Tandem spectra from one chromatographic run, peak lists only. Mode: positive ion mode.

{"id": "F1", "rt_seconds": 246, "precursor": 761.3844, "data": [[747.861, 40], [682.341, 47], [673.333, 47], [640.359, 52], [485.235, 47], [410.199, 49], [392.188, 100], [380.167, 49], [323.168, 62], [269.103, 46]]}

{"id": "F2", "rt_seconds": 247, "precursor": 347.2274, "data": [[270.190, 36], [253.164, 73], [225.168, 27], [185.101, 17], [136.073, 42], [129.101, 100], [86.096, 29], [84.080, 57], [84.042, 15], [70.065, 17]]}

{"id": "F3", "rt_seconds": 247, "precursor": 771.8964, "data": [[546.235, 32], [545.232, 100], [399.165, 58], [284.137, 44], [262.102, 57], [256.143, 47], [249.159, 35], [147.076, 41], [136.075, 27], [130.049, 27]]}

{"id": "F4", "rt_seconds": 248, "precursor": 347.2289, "data": [[270.189, 22], [254.163, 11], [253.165, 83], [225.170, 18], [185.101, 15], [136.074, 43], [129.101, 100], [86.096, 22], [84.081, 54], [70.065, 11]]}

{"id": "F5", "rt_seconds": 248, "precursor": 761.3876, "data": [[747.864, 48], [682.345, 53], [673.339, 57], [640.361, 53], [485.236, 47], [410.202, 48], [392.190, 100], [380.169, 48], [323.169, 59], [295.139, 43]]}

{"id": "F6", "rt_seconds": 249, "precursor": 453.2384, "data": [[326.168, 16], [245.126, 45], [227.101, 59], [217.132, 68], [199.106, 35], [166.085, 42], [143.117, 15], [120.080, 100], [72.081, 13], [70.065, 14]]}

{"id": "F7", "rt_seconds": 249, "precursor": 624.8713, "data": [[624.870, 5], [623.026, 16], [622.023, 100], [558.010, 4], [540.000, 11], [477.985, 5], [229.153, 12], [197.127, 14], [170.135, 3], [169.132, 26]]}

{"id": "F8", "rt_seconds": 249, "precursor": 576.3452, "data": [[447.270, 25], [405.225, 55], [404.724, 100], [391.229, 24], [390.727, 57], [342.200, 42], [231.168, 35], [183.148, 33], [155.080, 25], [86.096, 35]]}

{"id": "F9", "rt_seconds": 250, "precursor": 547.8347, "data": [[376.715, 52], [376.213, 100], [362.718, 20], [362.216, 45], [327.688, 28], [314.191, 23], [313.690, 54], [240.156, 27], [231.168, 23], [86.096, 20]]}

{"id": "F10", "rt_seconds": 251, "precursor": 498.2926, "data": [[492.310, 23], [395.260, 54], [342.177, 39], [296.193, 83], [260.157, 20], [197.126, 100], [169.131, 57], [147.074, 77], [130.048, 70], [120.079, 28]]}

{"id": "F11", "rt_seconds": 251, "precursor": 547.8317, "data": [[376.713, 52], [376.211, 100], [362.715, 22], [362.213, 43], [327.685, 27], [314.190, 21], [313.688, 55], [240.155, 28], [231.167, 23], [183.147, 23]]}

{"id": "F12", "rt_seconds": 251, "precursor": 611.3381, "data": [[583.314, 19], [492.310, 10], [455.260, 17], [395.261, 17], [342.176, 23], [296.193, 34], [246.113, 13], [245.110, 100], [197.126, 32], [169.131, 19]]}

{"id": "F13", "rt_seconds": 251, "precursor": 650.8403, "data": [[609.330, 40], [430.224, 100], [413.196, 44], [365.214, 76], [337.219, 95], [235.141, 54], [217.131, 54], [212.100, 65], [155.079, 38], [136.074, 57]]}

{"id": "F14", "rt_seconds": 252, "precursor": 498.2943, "data": [[492.312, 18], [395.261, 47], [342.178, 37], [296.193, 85], [197.127, 100], [195.111, 21], [169.132, 61], [147.075, 73], [130.048, 67], [120.079, 30]]}

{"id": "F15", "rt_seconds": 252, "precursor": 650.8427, "data": [[430.224, 100], [413.199, 42], [365.214, 77], [337.220, 99], [299.132, 41], [235.141, 60], [217.131, 59], [212.101, 81], [183.147, 42], [136.074, 69]]}

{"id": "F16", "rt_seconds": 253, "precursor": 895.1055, "data": [[883.428, 19], [685.817, 21], [641.363, 32], [640.359, 100], [526.264, 23], [491.255, 31], [410.199, 39], [395.224, 19], [392.189, 63], [323.168, 51]]}

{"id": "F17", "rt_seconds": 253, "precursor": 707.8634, "data": [[417.172, 100], [320.122, 34], [303.094, 50], [284.136, 45], [256.142, 61], [249.157, 48], [159.091, 69], [136.074, 68], [129.101, 29], [86.096, 32]]}

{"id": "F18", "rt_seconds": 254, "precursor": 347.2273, "data": [[270.190, 30], [253.164, 80], [225.169, 27], [185.101, 12], [136.075, 38], [129.101, 100], [115.086, 12], [86.096, 21], [84.080, 41], [84.044, 18]]}

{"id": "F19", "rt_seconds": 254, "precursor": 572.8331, "data": [[565.303, 16], [365.189, 8], [343.158, 22], [251.147, 10], [230.155, 16], [229.152, 100], [229.118, 14], [201.121, 9], [110.070, 19], [70.065, 8]]}

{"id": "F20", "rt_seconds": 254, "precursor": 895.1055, "data": [[685.816, 22], [641.362, 38], [640.359, 100], [526.264, 24], [491.256, 35], [410.199, 42], [395.224, 25], [392.189, 71], [323.168, 52], [295.138, 20]]}

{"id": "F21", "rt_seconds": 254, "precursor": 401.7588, "data": [[364.231, 15], [252.150, 17], [251.147, 100], [234.122, 14], [223.153, 80], [183.147, 21], [178.132, 25], [166.060, 15], [110.070, 66], [70.065, 16]]}

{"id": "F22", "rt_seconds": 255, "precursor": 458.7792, "data": [[366.194, 23], [365.190, 100], [347.180, 37], [322.090, 17], [251.147, 27], [233.137, 21], [229.153, 89], [223.152, 26], [110.070, 70], [70.065, 26]]}

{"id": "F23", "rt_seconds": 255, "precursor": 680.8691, "data": [[672.313, 6], [559.230, 5], [316.147, 6], [251.148, 7], [230.155, 14], [229.152, 100], [217.080, 18], [189.085, 8], [110.070, 9], [70.065, 5]]}

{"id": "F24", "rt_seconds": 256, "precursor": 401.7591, "data": [[364.231, 12], [252.151, 13], [251.148, 100], [229.153, 15], [223.153, 72], [183.147, 16], [178.132, 22], [166.060, 14], [110.070, 58], [70.065, 14]]}

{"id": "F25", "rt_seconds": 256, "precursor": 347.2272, "data": [[270.190, 35], [253.163, 97], [225.168, 27], [183.148, 18], [136.075, 51], [129.101, 100], [86.096, 37], [84.080, 58], [84.044, 18], [70.065, 17]]}

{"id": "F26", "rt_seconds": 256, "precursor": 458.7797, "data": [[365.189, 73], [322.088, 84], [304.080, 52], [229.152, 98], [199.143, 58], [171.148, 61], [161.090, 62], [144.064, 100], [120.080, 67], [110.070, 74]]}

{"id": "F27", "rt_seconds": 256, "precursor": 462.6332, "data": [[336.102, 60], [322.089, 61], [304.078, 38], [270.188, 21], [253.163, 75], [229.153, 23], [136.074, 43], [129.101, 100], [110.070, 31], [84.080, 26]]}

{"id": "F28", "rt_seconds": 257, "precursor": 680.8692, "data": [[672.311, 6], [559.229, 6], [316.147, 5], [251.148, 8], [230.155, 14], [229.152, 100], [217.080, 18], [189.085, 8], [110.070, 11], [70.065, 6]]}

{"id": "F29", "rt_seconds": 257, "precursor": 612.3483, "data": [[584.320, 30], [583.318, 92], [455.261, 43], [344.178, 79], [342.177, 54], [245.126, 36], [227.101, 50], [199.142, 97], [199.106, 36], [171.148, 100]]}

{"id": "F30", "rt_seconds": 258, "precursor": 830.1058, "data": [[754.408, 42], [753.406, 100], [638.343, 59], [537.296, 42], [453.240, 50], [365.214, 45], [340.157, 94], [226.116, 45], [217.121, 54], [116.069, 76]]}

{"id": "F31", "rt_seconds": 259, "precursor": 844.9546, "data": [[809.371, 39], [615.322, 47], [557.323, 81], [347.188, 40], [242.147, 49], [234.106, 85], [217.080, 100], [216.096, 71], [211.142, 46], [183.147, 46]]}

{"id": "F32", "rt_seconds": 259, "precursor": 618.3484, "data": [[583.317, 25], [558.010, 16], [540.000, 39], [477.986, 16], [455.260, 18], [342.178, 21], [296.194, 34], [259.126, 100], [197.127, 36], [169.132, 16]]}

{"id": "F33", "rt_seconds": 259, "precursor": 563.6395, "data": [[364.232, 47], [251.148, 51], [234.109, 31], [217.080, 100], [216.096, 70], [211.143, 48], [183.147, 55], [110.070, 28], [106.049, 29], [86.095, 36]]}

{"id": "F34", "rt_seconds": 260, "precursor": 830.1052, "data": [[753.405, 100], [638.344, 67], [537.299, 37], [453.242, 51], [409.239, 38], [365.216, 57], [340.158, 90], [337.221, 37], [217.120, 61], [116.070, 38]]}

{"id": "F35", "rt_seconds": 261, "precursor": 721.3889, "data": [[453.240, 31], [428.252, 27], [427.251, 100], [365.214, 36], [340.159, 62], [330.200, 25], [263.136, 30], [235.143, 27], [183.148, 26], [136.075, 25]]}

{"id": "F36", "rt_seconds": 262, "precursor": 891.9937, "data": [[891.994, 71], [730.370, 18], [681.913, 22], [681.413, 29], [421.168, 67], [342.236, 41], [292.127, 100], [181.096, 37], [169.132, 20], [136.074, 63]]}

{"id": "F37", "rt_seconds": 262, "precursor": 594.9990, "data": [[572.253, 41], [421.168, 33], [292.126, 49], [275.100, 19], [197.127, 23], [183.148, 25], [181.096, 53], [169.132, 27], [136.074, 100], [86.097, 16]]}

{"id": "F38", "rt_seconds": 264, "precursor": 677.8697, "data": [[583.319, 77], [475.218, 32], [455.261, 37], [342.179, 34], [227.101, 58], [199.143, 100], [197.127, 52], [171.148, 56], [169.132, 72], [150.057, 39]]}

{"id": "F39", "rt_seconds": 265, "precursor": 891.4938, "data": [[891.492, 44], [640.360, 100], [462.264, 60], [427.250, 33], [421.169, 42], [410.199, 40], [392.190, 66], [323.168, 50], [292.127, 54], [136.075, 47]]}

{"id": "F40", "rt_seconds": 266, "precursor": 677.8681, "data": [[583.318, 76], [455.260, 38], [342.178, 39], [227.100, 66], [199.142, 100], [199.106, 29], [197.127, 43], [171.148, 66], [169.132, 53], [150.058, 37]]}

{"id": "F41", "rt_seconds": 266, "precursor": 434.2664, "data": [[395.262, 38], [393.245, 16], [367.268, 16], [297.196, 14], [296.193, 67], [294.180, 19], [198.128, 14], [197.126, 100], [169.132, 45], [120.080, 15]]}

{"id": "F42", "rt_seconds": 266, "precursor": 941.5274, "data": [[941.527, 100], [826.447, 15], [825.944, 18], [730.945, 19], [730.370, 18], [441.303, 22], [421.168, 49], [292.127, 59], [181.096, 20], [136.074, 30]]}

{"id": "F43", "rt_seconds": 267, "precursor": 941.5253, "data": [[941.526, 100], [826.445, 17], [825.943, 18], [730.944, 21], [730.369, 21], [441.302, 25], [421.167, 59], [292.126, 73], [181.095, 26], [136.074, 42]]}

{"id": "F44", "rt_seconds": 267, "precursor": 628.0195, "data": [[421.167, 34], [292.126, 72], [275.100, 17], [231.167, 30], [197.126, 21], [183.147, 19], [181.096, 53], [169.132, 32], [136.074, 100], [86.096, 30]]}

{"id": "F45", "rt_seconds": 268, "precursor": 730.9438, "data": [[730.944, 51], [672.405, 21], [616.366, 32], [615.864, 39], [559.824, 25], [559.323, 35], [510.797, 30], [231.168, 24], [197.126, 75], [169.132, 100]]}

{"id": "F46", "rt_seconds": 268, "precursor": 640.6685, "data": [[500.281, 6], [292.129, 18], [275.101, 5], [202.085, 6], [181.096, 37], [169.132, 9], [147.042, 8], [137.077, 10], [136.074, 100], [119.047, 6]]}

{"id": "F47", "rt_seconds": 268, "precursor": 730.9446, "data": [[730.945, 47], [672.406, 21], [616.367, 30], [615.865, 34], [559.825, 24], [559.324, 31], [510.798, 27], [231.168, 22], [197.127, 72], [169.132, 100]]}

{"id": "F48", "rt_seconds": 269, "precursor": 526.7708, "data": [[326.167, 12], [247.141, 27], [245.126, 37], [227.100, 47], [219.147, 38], [217.131, 44], [199.105, 22], [169.096, 19], [166.085, 30], [120.079, 100]]}

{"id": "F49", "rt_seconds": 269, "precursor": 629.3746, "data": [[593.299, 78], [565.303, 53], [507.287, 31], [343.158, 52], [342.236, 85], [245.183, 28], [211.142, 65], [183.147, 100], [136.074, 35], [110.070, 34]]}

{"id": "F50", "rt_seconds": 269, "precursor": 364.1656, "data": [[326.140, 39], [285.124, 6], [262.116, 6], [226.211, 6], [222.100, 6], [135.079, 10], [121.083, 11], [120.080, 100], [117.068, 9], [103.052, 11]]}

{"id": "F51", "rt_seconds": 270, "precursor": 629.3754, "data": [[594.300, 25], [593.298, 73], [565.305, 50], [343.158, 51], [342.235, 66], [245.183, 26], [211.142, 54], [183.148, 100], [110.070, 40], [70.065, 30]]}

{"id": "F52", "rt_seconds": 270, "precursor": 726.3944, "data": [[615.865, 31], [583.318, 22], [559.322, 31], [510.798, 25], [475.216, 21], [296.194, 28], [231.168, 19], [227.100, 37], [197.127, 86], [169.132, 100]]}

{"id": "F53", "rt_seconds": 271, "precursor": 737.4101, "data": [[615.824, 18], [615.323, 24], [461.730, 12], [343.238, 23], [342.236, 100], [245.184, 19], [217.080, 34], [211.142, 54], [189.085, 13], [183.147, 59]]}

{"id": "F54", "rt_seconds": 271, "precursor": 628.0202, "data": [[593.299, 80], [565.303, 50], [507.286, 25], [343.158, 47], [342.235, 67], [251.148, 23], [211.142, 65], [183.148, 100], [136.075, 25], [110.071, 37]]}

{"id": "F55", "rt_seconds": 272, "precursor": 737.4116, "data": [[672.313, 15], [615.825, 17], [615.324, 22], [343.239, 21], [342.236, 100], [245.184, 22], [217.080, 38], [211.142, 56], [189.085, 15], [183.148, 67]]}

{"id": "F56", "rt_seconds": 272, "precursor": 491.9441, "data": [[223.153, 28], [217.080, 100], [189.083, 58], [187.104, 26], [183.149, 47], [171.075, 56], [132.101, 44], [110.071, 89], [86.096, 42], [70.065, 43]]}

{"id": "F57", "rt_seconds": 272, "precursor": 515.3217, "data": [[489.278, 16], [479.276, 21], [478.272, 53], [366.193, 22], [365.190, 100], [347.180, 30], [251.148, 21], [211.143, 18], [183.148, 34], [110.070, 34]]}

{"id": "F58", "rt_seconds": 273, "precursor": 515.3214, "data": [[479.275, 17], [478.273, 52], [366.193, 21], [365.190, 100], [347.181, 30], [251.148, 20], [223.153, 14], [211.142, 15], [183.148, 30], [110.070, 40]]}

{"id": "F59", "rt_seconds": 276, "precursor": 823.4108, "data": [[775.378, 37], [640.358, 64], [578.276, 39], [473.207, 33], [410.201, 49], [392.190, 100], [323.169, 47], [295.138, 35], [187.106, 34], [120.080, 37]]}

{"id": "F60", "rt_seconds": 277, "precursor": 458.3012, "data": [[376.195, 38], [364.231, 70], [252.150, 19], [251.148, 100], [234.122, 23], [223.154, 28], [211.142, 17], [183.148, 24], [166.060, 27], [110.070, 16]]}

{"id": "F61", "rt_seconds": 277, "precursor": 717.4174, "data": [[583.318, 67], [457.261, 68], [455.262, 41], [395.262, 41], [326.168, 55], [296.195, 95], [231.171, 31], [227.100, 100], [199.106, 42], [197.127, 64]]}

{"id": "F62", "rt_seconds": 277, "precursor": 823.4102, "data": [[775.882, 35], [640.361, 64], [578.273, 40], [410.201, 59], [395.225, 38], [392.189, 100], [323.168, 73], [295.137, 53], [159.111, 37], [120.080, 33]]}

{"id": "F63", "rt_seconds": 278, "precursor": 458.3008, "data": [[376.195, 46], [364.231, 66], [252.152, 15], [251.148, 100], [234.122, 20], [223.154, 27], [211.142, 15], [183.148, 22], [166.059, 25], [110.070, 19]]}

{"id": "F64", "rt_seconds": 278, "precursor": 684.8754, "data": [[584.319, 31], [583.317, 69], [489.234, 28], [455.261, 37], [342.178, 28], [227.100, 55], [199.142, 100], [199.105, 24], [171.148, 72], [164.072, 79]]}

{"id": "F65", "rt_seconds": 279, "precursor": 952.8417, "data": [[768.398, 36], [767.397, 81], [638.345, 31], [584.317, 30], [583.318, 98], [475.217, 100], [455.261, 32], [340.159, 32], [326.169, 51], [227.101, 72]]}

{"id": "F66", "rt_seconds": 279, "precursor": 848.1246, "data": [[638.344, 44], [602.333, 40], [601.329, 100], [455.259, 55], [342.177, 47], [340.159, 41], [296.194, 37], [260.158, 43], [235.140, 37], [147.075, 70]]}

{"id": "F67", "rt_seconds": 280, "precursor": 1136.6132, "data": [[1032.600, 10], [700.396, 7], [638.345, 7], [603.334, 7], [602.332, 36], [601.329, 100], [455.260, 12], [342.178, 9], [260.158, 8], [147.075, 8]]}

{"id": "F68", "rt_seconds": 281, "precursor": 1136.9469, "data": [[1032.599, 9], [700.395, 7], [638.345, 8], [603.334, 7], [602.331, 33], [601.329, 100], [455.261, 13], [342.178, 9], [260.158, 9], [147.075, 8]]}

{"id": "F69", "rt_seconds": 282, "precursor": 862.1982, "data": [[836.941, 29], [836.435, 31], [835.936, 38], [601.328, 50], [340.158, 40], [263.136, 42], [245.127, 49], [235.142, 95], [217.131, 99], [136.074, 100]]}

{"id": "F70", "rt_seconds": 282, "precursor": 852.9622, "data": [[602.330, 38], [601.330, 100], [455.260, 34], [449.213, 47], [342.178, 43], [260.158, 35], [235.141, 34], [217.133, 40], [147.075, 65], [136.075, 33]]}

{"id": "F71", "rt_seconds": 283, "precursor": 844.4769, "data": [[844.476, 19], [431.208, 17], [343.239, 20], [342.236, 99], [245.185, 12], [215.137, 45], [211.142, 39], [188.146, 11], [187.143, 100], [183.148, 34]]}

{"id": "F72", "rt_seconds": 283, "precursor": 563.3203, "data": [[251.147, 9], [217.079, 8], [215.138, 25], [211.144, 9], [188.145, 12], [187.142, 100], [183.148, 12], [132.101, 10], [110.071, 14], [86.096, 11]]}

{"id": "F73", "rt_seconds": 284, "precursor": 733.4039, "data": [[583.318, 71], [489.235, 56], [395.263, 59], [326.170, 60], [296.196, 80], [263.139, 52], [227.102, 100], [197.127, 98], [169.132, 70], [164.072, 98]]}

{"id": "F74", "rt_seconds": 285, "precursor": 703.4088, "data": [[647.331, 38], [421.168, 43], [292.126, 66], [231.169, 62], [227.174, 74], [199.178, 69], [181.095, 31], [169.133, 26], [136.074, 100], [86.096, 60]]}

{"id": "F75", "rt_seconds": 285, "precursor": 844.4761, "data": [[844.481, 14], [431.209, 17], [343.238, 25], [342.236, 96], [245.185, 10], [215.138, 46], [211.143, 38], [188.146, 13], [187.142, 100], [183.148, 35]]}

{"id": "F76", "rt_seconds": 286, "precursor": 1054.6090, "data": [[1054.610, 100], [648.337, 24], [647.334, 76], [518.291, 26], [441.303, 36], [421.169, 40], [292.127, 46], [227.173, 42], [199.179, 26], [136.074, 28]]}

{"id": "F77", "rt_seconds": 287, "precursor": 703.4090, "data": [[647.331, 31], [518.292, 28], [421.168, 35], [292.126, 45], [231.170, 62], [227.174, 77], [211.142, 25], [199.179, 56], [136.073, 100], [86.095, 66]]}

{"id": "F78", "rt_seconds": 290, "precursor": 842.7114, "data": [[602.328, 34], [601.328, 100], [455.260, 24], [365.216, 22], [342.178, 35], [340.157, 32], [260.159, 31], [245.126, 21], [147.075, 50], [130.049, 33]]}

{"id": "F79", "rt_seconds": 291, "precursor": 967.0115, "data": [[638.343, 47], [583.317, 100], [475.218, 91], [455.260, 40], [342.178, 40], [326.168, 59], [235.143, 39], [227.100, 84], [217.131, 39], [136.075, 57]]}

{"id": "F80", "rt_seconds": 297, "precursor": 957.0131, "data": [[638.346, 48], [584.324, 36], [583.316, 100], [475.218, 98], [365.215, 36], [342.179, 44], [340.159, 65], [326.171, 50], [249.123, 39], [227.100, 83]]}

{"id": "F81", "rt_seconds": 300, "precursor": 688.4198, "data": [[688.420, 24], [615.869, 16], [559.324, 15], [356.249, 16], [310.210, 16], [211.142, 15], [197.127, 74], [183.149, 18], [169.132, 100], [146.116, 15]]}

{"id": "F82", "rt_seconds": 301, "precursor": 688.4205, "data": [[688.419, 21], [356.251, 15], [310.212, 14], [211.142, 13], [197.127, 57], [183.149, 20], [170.135, 12], [169.132, 100], [146.117, 11], [70.064, 12]]}

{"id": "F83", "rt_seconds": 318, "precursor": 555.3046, "data": [[555.306, 100], [333.206, 16], [274.107, 9], [231.173, 9], [203.175, 8], [189.161, 14], [144.101, 25], [130.084, 17], [122.029, 12], [85.027, 17]]}

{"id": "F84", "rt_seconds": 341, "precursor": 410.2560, "data": [[356.265, 32], [355.262, 56], [337.247, 31], [310.261, 50], [309.258, 100], [185.132, 28], [149.130, 38], [145.102, 42], [133.104, 32], [119.083, 44]]}

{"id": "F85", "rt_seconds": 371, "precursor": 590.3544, "data": [[309.086, 8], [308.090, 66], [291.061, 9], [245.060, 8], [240.266, 7], [233.058, 34], [180.052, 9], [179.048, 100], [162.021, 38], [130.050, 11]]}

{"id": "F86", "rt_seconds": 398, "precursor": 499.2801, "data": [[476.215, 23], [475.211, 100], [460.252, 12], [459.247, 53], [457.203, 10], [441.235, 10], [340.293, 10], [339.288, 39], [308.943, 8], [228.980, 12]]}

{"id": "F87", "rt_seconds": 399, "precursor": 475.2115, "data": [[475.211, 16], [339.288, 100], [308.292, 22], [265.250, 5], [228.978, 4], [155.011, 3], [135.117, 4], [109.101, 3], [95.085, 3], [83.085, 5]]}

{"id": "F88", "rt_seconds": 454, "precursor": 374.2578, "data": [[355.217, 14], [338.207, 22], [337.205, 100], [319.194, 27], [263.237, 9], [223.047, 12], [167.023, 18], [149.012, 55], [131.001, 46], [112.028, 18]]}

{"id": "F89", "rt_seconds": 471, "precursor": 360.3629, "data": [[360.362, 11], [241.275, 2], [240.268, 24], [120.088, 5], [119.085, 100], [117.069, 8], [91.055, 6]]}

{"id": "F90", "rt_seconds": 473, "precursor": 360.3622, "data": [[360.364, 11], [242.283, 3], [241.273, 5], [240.269, 33], [120.089, 7], [119.085, 100], [117.071, 5], [91.055, 5]]}

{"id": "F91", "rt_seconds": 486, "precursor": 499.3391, "data": [[499.340, 100], [497.355, 4], [481.331, 4], [140.068, 21]]}

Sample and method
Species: Mus musculus
Mass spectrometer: impact
Method: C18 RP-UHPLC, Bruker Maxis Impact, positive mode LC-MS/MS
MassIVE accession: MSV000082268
